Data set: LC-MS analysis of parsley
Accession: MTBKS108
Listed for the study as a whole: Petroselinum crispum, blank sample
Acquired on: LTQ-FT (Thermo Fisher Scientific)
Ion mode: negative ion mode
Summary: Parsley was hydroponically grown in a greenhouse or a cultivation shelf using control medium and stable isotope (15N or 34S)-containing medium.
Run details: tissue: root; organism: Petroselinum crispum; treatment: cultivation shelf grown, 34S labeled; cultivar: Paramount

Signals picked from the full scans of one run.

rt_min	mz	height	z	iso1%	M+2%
24.97	545.2090	1.8e4	-	-	-
25.01	635.2405	3.8e4	1	24	5
25.04	253.0929	1.6e4	-	-	-
25.11	737.2714	4.4e4	1	29	-
25.22	295.1033	1.5e4	1	14	-
25.27	677.2138	1.4e4	1	28	-
25.31	795.2769	1.3e4	1	37	11
25.44	381.1302	2.5e4	1	16	-
25.60	422.0925	5.1e4	1	14	-
25.73	562.1189	1.5e4	-	-	-
25.94	481.0868	3.4e4	1	19	-
25.98	339.1295	4.2e4	1	14	-
26.02	368.0985	3.9e4	1	16	-
26.02	608.1566	3.6e4	1	23	-
26.06	295.1032	2.1e4	1	14	-
26.06	537.1459	1.8e4	1	23	-
26.10	538.1081	4.6e4	1	18	3
26.22	795.2770	2.0e4	1	34	-
26.25	875.2672	3.4e4	1	31	8
26.29	429.1612	1.3e4	1	15	-
26.34	409.1713	1.5e4	1	22	-
26.55	239.0396	1.6e4	1	9	-
26.59	517.1771	4.6e4	1	17	2
26.68	267.1084	1.4e4	1	10	-
26.68	350.0715	1.4e4	1	15	-
26.72	482.0510	2.3e4	1	17	-
26.89	535.1665	3.6e4	1	22	4
26.93	409.1713	1.5e4	1	17	-
26.98	368.0985	4.6e4	1	14	-
26.98	608.1566	4.4e4	1	24	-
27.02	537.1458	3.0e4	1	23	-
27.02	429.1611	2.1e4	1	15	-
27.11	239.0397	1.2e4	-	-	-
27.15	457.1560	2.6e4	1	17	-
27.15	695.1869	1.8e4	1	25	-
27.19	517.1772	4.8e4	1	21	3
27.19	411.1505	4.2e4	1	16	-
27.19	911.2888	2.6e4	1	34	10
27.19	675.1987	2.0e4	1	22	10
27.28	749.2354	1.7e4	1	29	-
